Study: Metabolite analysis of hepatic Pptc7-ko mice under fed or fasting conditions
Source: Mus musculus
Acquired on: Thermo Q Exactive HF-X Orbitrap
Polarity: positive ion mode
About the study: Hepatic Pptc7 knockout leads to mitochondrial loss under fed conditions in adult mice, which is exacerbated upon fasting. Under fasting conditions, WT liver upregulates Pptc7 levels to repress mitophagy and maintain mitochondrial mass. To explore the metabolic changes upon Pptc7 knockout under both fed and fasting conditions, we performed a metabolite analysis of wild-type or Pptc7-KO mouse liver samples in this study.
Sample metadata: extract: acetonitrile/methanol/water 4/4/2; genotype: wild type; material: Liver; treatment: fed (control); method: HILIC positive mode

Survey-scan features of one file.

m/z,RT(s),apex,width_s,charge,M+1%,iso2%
247.0934,620,2.9e5,5,-,-,-
838.1632,621,2.8e6,4,1,31,11
123.0553,621,1.9e6,10,1,8,-
371.1126,621,3.1e5,5,-,-,-
685.4343,622,4.9e5,12,1,57,-
665.4590,622,3.7e5,32,-,-,-
245.0740,622,3.4e5,3,-,-,-
189.1594,622,3.1e5,10,-,-,-
91.0523,622,3.0e5,2,-,-,-
342.1905,622,1.6e6,6,1,20,-
721.5059,622,1.4e6,22,1,49,14
255.0971,622,1.1e6,7,1,12,-
257.1239,622,7.2e5,6,-,-,-
766.5158,622,6.8e5,4,1,49,19
473.2640,622,4.9e5,26,-,-,-
215.0693,622,2.9e5,4,-,-,-
752.5000,623,1.1e6,5,1,47,15
120.0476,623,7.4e5,8,-,-,-
145.0969,623,3.9e5,6,-,-,-
365.1048,623,3.5e5,5,-,-,-
234.0766,623,3.2e5,9,-,-,-
246.0790,623,3.2e5,6,-,-,-
138.0579,623,2.1e6,9,1,4,-
134.0187,623,9.9e5,5,-,-,-
804.5501,623,3.3e5,7,-,-,-
190.1183,624,3.5e6,5,1,8,6
367.1428,624,1.0e6,6,1,19,-
312.1048,624,4.2e5,4,-,-,-
377.1219,624,3.5e5,5,-,-,-
276.1260,625,1.0e6,4,1,12,-
415.0942,625,3.6e5,5,-,-,-
310.0561,626,2.4e6,7,1,13,-
290.0865,626,1.1e6,6,1,14,-
332.0380,626,5.0e5,7,-,-,-
575.1412,626,3.2e5,4,-,-,-
132.1752,627,1.4e6,2,-,-,-
126.1026,627,9.1e5,13,-,-,-
131.9801,627,4.7e5,6,-,-,-
308.0982,627,4.7e5,4,-,-,-
457.1113,627,3.4e5,3,-,-,-
326.1076,628,1.5e6,5,1,14,-
344.0880,628,7.6e5,5,-,-,-
348.0894,628,6.6e5,6,-,-,-
87.0793,628,3.7e5,4,-,-,-
136.0480,629,2.1e6,5,-,-,-
794.5221,629,8.5e5,6,1,52,-
780.5500,629,6.7e5,8,1,48,-
463.9784,629,5.5e5,7,-,-,-
210.0538,629,5.5e5,6,1,17,-
170.0323,629,5.3e5,4,-,-,-
297.1110,629,4.9e5,4,-,-,-
546.2798,629,4.0e5,5,1,32,-
176.0406,629,3.2e5,4,-,-,-
132.4490,629,8.1e5,4,-,-,-
131.7060,629,7.7e5,4,-,-,-
267.1367,629,3.4e5,4,-,-,-
309.1290,629,3.3e5,4,-,-,-
74.0970,630,1.6e6,13,1,6,-
194.1385,630,3.2e5,8,-,-,-
132.1752,630,1.6e6,4,-,-,-
204.1592,630,8.6e5,6,-,-,-
79.9902,630,6.9e5,8,-,-,-
365.1128,630,5.5e5,5,-,-,-
69.0453,630,4.4e5,17,-,-,-
332.2060,630,3.9e5,6,-,-,-
143.0813,631,1.6e6,5,-,-,-
265.0847,631,3.6e5,5,-,-,-
176.1279,632,9.8e5,6,-,-,-
380.1114,632,4.7e5,4,-,-,-
88.0761,632,3.6e6,11,-,-,-
384.0886,632,1.5e6,4,1,14,9
217.1180,632,1.1e6,4,-,-,-
231.1447,632,4.2e5,4,-,-,-
104.0709,633,1.2e6,9,-,-,-
148.0966,633,8.2e5,9,-,-,-
120.0809,633,3.9e5,27,-,-,-
191.1023,633,3.6e5,5,-,-,-
288.2024,633,2.9e5,4,-,-,-
100.0873,634,1.8e6,21,-,-,-
138.0579,634,1.7e6,7,-,-,-
212.0526,634,1.0e6,4,-,-,-
330.1905,634,9.9e5,8,-,-,-
162.1123,634,9.6e5,8,1,8,-
174.1123,634,9.1e5,5,-,-,-
120.0476,634,5.6e5,7,-,-,-
261.1439,634,3.3e5,5,-,-,-
289.1183,634,3.2e5,4,-,-,-
198.0693,634,1.2e6,5,1,10,-
361.1646,634,6.1e5,5,-,-,-
111.0919,634,5.7e5,32,-,-,-
360.2011,634,4.3e5,6,-,-,-
182.0745,634,3.7e5,3,-,-,-
297.1440,634,3.6e5,6,-,-,-
201.9333,634,2.9e5,9,-,-,-
184.0900,635,3.2e6,5,1,9,-
479.1500,635,3.0e6,3,1,20,-
246.0904,635,2.2e6,5,-,-,-
411.1624,635,1.9e6,4,1,21,8
283.0830,635,1.4e6,3,-,-,-
199.1009,635,1.3e6,5,-,-,-
229.1292,635,1.2e6,5,-,-,-
227.1136,635,7.8e5,5,1,15,-
215.0959,635,7.5e5,5,-,-,-
230.3214,635,6.6e5,2,-,-,-
220.1053,635,6.5e5,3,-,-,-
201.1167,635,5.9e5,6,-,-,-
832.1138,635,5.6e5,3,1,31,-
710.2536,635,4.3e5,3,-,-,-
208.0874,635,4.3e5,3,-,-,-
234.0768,635,3.9e5,5,-,-,-
199.1187,635,3.5e5,5,-,-,-
253.0653,635,3.4e5,5,-,-,-
113.1075,635,3.4e5,30,-,-,-
228.0976,635,2.1e6,5,1,11,-
233.1127,635,1.7e6,5,1,11,-
231.0927,635,1.6e6,5,-,-,-
228.0800,635,1.1e6,5,-,-,-
259.0854,635,8.2e5,6,-,-,-
497.1399,635,7.6e5,3,1,23,-
229.8669,635,6.4e5,2,-,-,-
517.1890,635,5.8e5,3,1,24,-
168.1129,635,5.1e5,5,-,-,-
320.0904,635,4.8e5,6,-,-,-
686.2560,635,4.7e5,3,-,-,-
341.1703,635,4.7e5,5,-,-,-
688.2731,635,4.3e5,3,-,-,-
413.1783,635,3.9e5,4,-,-,-
316.9818,635,3.5e5,5,-,-,-
253.0749,635,3.3e5,4,-,-,-
230.9524,635,3.2e5,4,-,-,-
157.0970,635,3.0e5,6,-,-,-
178.0407,635,2.8e5,3,-,-,-
165.0091,635,2.8e5,4,-,-,-
243.0906,636,8.8e5,5,-,-,-
379.1208,636,7.9e5,3,-,-,-
255.0836,636,5.2e5,5,-,-,-
291.0981,636,4.9e5,4,-,-,-
326.1097,636,4.7e5,3,-,-,-
381.1367,636,4.6e5,3,-,-,-
271.1397,636,4.5e5,5,-,-,-
310.1148,636,3.7e5,5,-,-,-
473.1630,636,3.5e5,4,-,-,-
490.1891,636,3.0e5,3,-,-,-
515.1737,636,2.8e5,3,-,-,-
431.2493,636,2.8e5,4,-,-,-
349.0993,636,1.0e6,3,1,17,-
211.0121,636,9.3e5,5,-,-,-
159.0762,636,6.7e5,5,-,-,-
541.2048,636,6.6e5,3,-,-,-
206.0848,636,6.0e5,5,-,-,-
95.0608,636,5.1e5,8,-,-,-
398.0942,636,4.5e5,4,-,-,-
103.0505,636,3.6e5,6,-,-,-
128.0706,636,2.8e5,27,-,-,-
154.1337,637,1.6e6,3,-,-,-
347.1490,637,1.4e6,3,-,-,-
301.0961,637,1.2e6,4,-,-,-
303.1116,637,1.1e6,4,-,-,-
789.1664,637,9.8e5,3,-,-,-
212.1034,637,7.5e5,5,-,-,-
328.0899,637,7.2e5,4,-,-,-
406.1203,637,6.5e5,3,-,-,-
277.0960,637,6.4e5,6,-,-,-
232.1173,637,6.3e5,3,-,-,-
119.0582,637,6.0e5,4,-,-,-
305.1270,637,5.4e5,3,-,-,-
129.1023,637,5.0e5,30,-,-,-
519.2225,637,4.9e5,3,-,-,-
604.0417,637,4.9e5,3,-,-,-
185.0980,637,4.3e5,3,-,-,-
334.0978,637,4.0e5,4,-,-,-
162.0871,637,4.0e5,6,-,-,-
478.1418,637,3.6e5,3,-,-,-
420.1062,637,3.0e5,5,-,-,-
224.1125,637,2.8e5,4,-,-,-
349.1170,638,3.5e6,4,1,12,-
166.0860,638,3.5e6,5,1,9,-
582.0602,638,3.4e6,4,1,17,-
269.1161,638,3.3e6,4,1,11,-
245.0830,638,1.6e6,5,-,-,-
92.0169,638,1.4e6,4,-,-,-
274.1102,638,1.2e6,5,1,17,-
151.0534,638,1.1e6,4,-,-,-
275.1597,638,6.6e5,4,-,-,-
849.2046,638,5.8e5,3,-,-,-
96.0447,638,5.2e5,3,-,-,-
345.1874,638,4.8e5,4,-,-,-
100.0760,638,4.6e5,6,-,-,-
111.0266,638,4.2e5,3,-,-,-
401.2139,638,3.9e5,7,-,-,-
376.1532,638,3.6e5,3,-,-,-
180.0875,638,3.6e5,4,-,-,-
275.1346,638,3.4e5,3,-,-,-
114.0915,638,3.4e5,7,-,-,-
246.1443,638,3.4e5,4,-,-,-
136.0616,638,3.6e6,5,1,6,-
227.1024,638,2.2e6,3,-,-,-
161.0918,638,1.7e6,4,-,-,-
215.1022,638,1.3e6,4,-,-,-
212.0948,638,1.2e6,9,-,-,-
